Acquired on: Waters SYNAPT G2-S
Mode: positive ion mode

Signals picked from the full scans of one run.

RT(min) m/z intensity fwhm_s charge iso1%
1.33 185.042 1.6e3 15 - -
1.33 211.108 1.3e3 20 - -
1.33 260.058 1.3e3 33 - -
1.33 185.092 1.1e3 20 - -
1.33 267.094 7.8e2 20 - -
1.33 287.099 6.4e2 25 - -
1.39 108.045 3.3e3 16 - -
1.39 189.044 2.8e3 16 - -
1.39 190.017 2.7e3 23 - -
1.39 235.049 1.7e3 13 - -
1.39 261.098 1.2e3 23 - -
1.39 149.022 1.1e3 48 - -
1.39 389.045 1.1e3 16 - -
1.39 234.042 1.0e3 16 - -
1.39 237.018 1.0e3 16 - -
1.39 143.002 5.7e2 20 - -
1.47 365.044 3.3e3 16 - -
1.47 167.032 3.2e3 28 - -
1.47 140.082 2.8e3 12 - -
1.47 199.060 2.4e3 12 - -
1.47 359.036 2.3e3 16 - -
1.47 157.098 1.7e3 16 - -
1.47 349.111 7.2e2 16 - -
1.47 313.082 5.4e2 28 - -
1.53 119.016 3.4e3 16 - -
1.53 279.094 2.4e3 57 - -
1.53 429.097 2.2e3 25 - -
1.53 251.137 2.1e3 13 - -
1.53 212.103 2.0e3 16 - -
1.53 322.039 1.8e3 16 - -
1.53 255.097 1.5e3 13 - -
1.53 321.082 7.9e2 33 - -
1.61 341.048 2.8e3 20 - -
1.61 169.061 2.3e3 15 - -
1.66 150.091 2.0e3 58 - -
1.66 259.078 1.6e3 32 - -
1.66 406.095 1.4e3 12 - -
1.72 297.107 3.3e3 41 - -
1.72 126.055 1.8e3 20 - -
1.80 197.092 2.8e3 45 - -
1.80 202.050 2.8e3 20 - -
1.80 222.095 1.8e3 24 - -
1.86 238.069 2.9e3 20 - -
1.86 243.084 2.7e3 17 - -
1.86 111.044 2.5e3 29 - -
1.86 169.133 2.3e3 25 - -
1.86 288.088 2.1e3 34 - -
1.86 287.110 1.7e3 22 - -
1.86 178.087 1.7e3 22 - -
1.86 292.102 1.4e3 17 - -
1.94 183.113 3.2e3 25 - -
1.94 156.102 3.0e3 46 - -
1.94 208.097 2.6e3 29 - -
1.94 189.124 2.6e3 32 - -
1.94 289.125 2.5e3 24 - -
1.94 215.140 2.5e3 29 - -
1.94 293.112 2.1e3 29 - -
1.94 194.081 1.9e3 32 - -
1.94 286.073 1.8e3 29 - -
1.94 330.165 1.7e3 17 - -
2.00 187.073 3.3e3 24 - -
2.00 167.070 3.2e3 24 - -
2.00 341.122 3.0e3 21 - -
2.00 299.110 2.9e3 25 - -
2.00 162.022 2.8e3 41 - -
2.00 164.071 2.4e3 83 - -
2.00 164.038 1.9e3 38 - -
2.00 145.065 1.9e3 61 - -
2.00 227.139 1.5e3 21 - -
2.09 193.085 1.9e3 70 - -
2.15 119.050 3.4e3 54 - -
2.15 121.065 3.1e3 54 - -
2.15 117.070 2.5e3 58 - -
2.15 379.099 2.4e3 36 - -
2.15 343.138 1.8e3 29 - -
2.21 205.122 3.4e3 29 - -
2.21 177.112 3.4e3 29 - -
2.21 151.112 3.0e3 58 - -
2.21 189.054 2.8e3 25 - -
2.21 357.152 1.3e3 32 - -
2.29 441.136 1.4e3 46 - -
2.35 263.089 2.7e3 57 - -
2.35 371.131 2.3e3 49 - -
2.35 273.095 2.2e3 25 - -
2.35 199.096 2.1e3 58 - -
2.35 353.156 2.0e3 58 - -
2.35 253.105 1.8e3 37 - -
2.35 469.164 1.5e3 24 - -
2.43 209.079 2.9e3 44 - -
2.43 233.154 2.7e3 25 - -
2.43 443.152 2.0e3 63 - -
2.43 306.133 1.8e3 45 - -
2.43 219.101 1.7e3 49 - -
2.43 351.141 1.6e3 45 - -
2.43 401.179 1.3e3 50 - -
2.49 469.202 2.9e3 46 - -
2.49 133.065 2.4e3 32 - -
2.49 189.127 2.3e3 32 - -
2.49 161.133 2.0e3 54 - -
2.49 417.173 1.6e3 25 - -
2.49 225.149 1.4e3 37 - -
2.57 457.171 3.0e3 25 - -
2.57 255.120 2.2e3 33 - -
2.57 415.156 2.0e3 25 - -
2.57 148.077 2.0e3 46 - -
2.57 268.122 1.9e3 42 - -
2.57 161.060 1.8e3 78 - -
2.57 264.124 8.9e2 20 - -
2.63 187.112 2.9e3 17 - -
2.63 346.131 2.8e3 37 - -
2.63 373.147 2.8e3 37 - -
2.63 471.183 2.0e3 15 - -
2.63 432.130 9.4e2 29 - -
2.63 383.168 9.1e2 37 - -
2.69 290.141 3.0e3 20 - -
2.69 211.095 2.6e3 24 - -
2.69 195.101 2.4e3 29 - -
2.69 175.112 2.2e3 78 - -
2.69 286.108 1.9e3 54 - -
2.69 223.132 1.5e3 20 - -
2.69 175.076 1.2e3 25 - -
2.69 323.146 1.2e3 17 - -
2.69 277.142 1.0e3 142 - -
2.69 291.119 8.5e2 29 - -
2.77 489.194 2.4e3 32 - -
2.77 217.122 2.3e3 49 - -
2.77 467.162 1.8e3 17 - -
2.77 163.112 1.8e3 53 - -
2.77 219.174 1.5e3 52 - -
2.77 237.148 1.3e3 70 - -
2.82 237.110 1.8e3 61 - -
2.82 129.070 1.6e3 40 - -
2.82 301.076 6.3e2 42 - -
2.90 297.131 2.3e3 41 - -
2.90 453.173 2.1e3 42 - -
2.90 263.128 1.5e3 44 - -
2.90 339.141 1.4e3 36 - -
2.90 235.095 1.3e3 44 - -
2.90 413.179 1.1e3 40 - -
2.96 128.062 3.1e3 29 - -
2.96 153.069 2.9e3 25 - -
2.96 325.162 1.7e3 44 - -
2.96 297.111 1.7e3 20 - -
2.96 182.059 1.6e3 17 - -
2.96 443.187 7.4e2 25 - -
2.96 454.212 7.3e2 40 - -
3.04 354.134 2.9e3 45 - -
3.04 372.238 2.9e3 20 - -
3.04 323.151 2.3e3 25 - -
3.04 295.114 2.3e3 42 - -
3.04 252.122 2.2e3 24 - -
3.04 221.116 2.0e3 20 - -
3.04 332.151 1.9e3 25 - -
3.04 355.136 1.9e3 20 - -
3.04 311.183 1.9e3 24 - -
3.04 471.182 1.8e3 25 - -
3.04 307.151 1.7e3 42 - -
3.04 280.117 1.5e3 74 - -
3.04 297.167 1.3e3 69 - -
3.04 321.168 1.2e3 25 - -
3.04 451.157 1.2e3 70 - -
3.04 348.145 9.4e2 29 - -
3.10 122.028 3.2e3 20 - -
3.10 421.148 3.0e3 33 - -
3.16 169.121 2.6e3 17 - -
3.16 411.163 2.5e3 24 - -
3.16 143.086 1.9e3 74 - -
3.16 199.148 1.8e3 54 - -
3.16 313.112 1.5e3 24 - -
3.24 253.105 3.1e3 37 - -
3.24 249.148 3.0e3 20 - -
3.24 465.171 3.0e3 20 - -
3.24 159.117 3.0e3 25 - -
3.24 409.145 2.9e3 32 - -
3.24 173.132 2.5e3 17 - -
3.24 173.096 2.4e3 24 - -
3.24 130.066 2.2e3 20 - -
3.24 337.162 2.0e3 25 - -
3.24 267.158 1.3e3 77 - -
3.24 157.101 1.3e3 54 - -
3.24 183.116 1.1e3 42 - -
3.24 252.128 1.0e3 45 - -
3.24 185.133 9.0e2 57 - -
3.24 159.081 8.0e2 52 - -
3.24 215.106 7.5e2 25 - -
3.24 181.123 6.6e2 48 - -
3.24 310.134 6.5e2 21 - -
3.24 213.127 5.6e2 41 - -
3.30 273.167 2.2e3 20 - -
3.30 285.131 1.4e3 32 - -
3.30 123.117 1.1e3 82 - -
3.38 277.105 2.6e3 20 - -
3.38 291.120 1.9e3 17 - -
3.38 229.141 1.5e3 28 - -
3.38 207.111 7.6e2 40 - -
3.38 261.148 7.3e2 25 - -
3.44 449.177 2.9e3 17 - -
3.44 282.132 2.6e3 40 - -
3.44 445.165 2.3e3 21 - -
3.44 371.167 2.0e3 24 - -
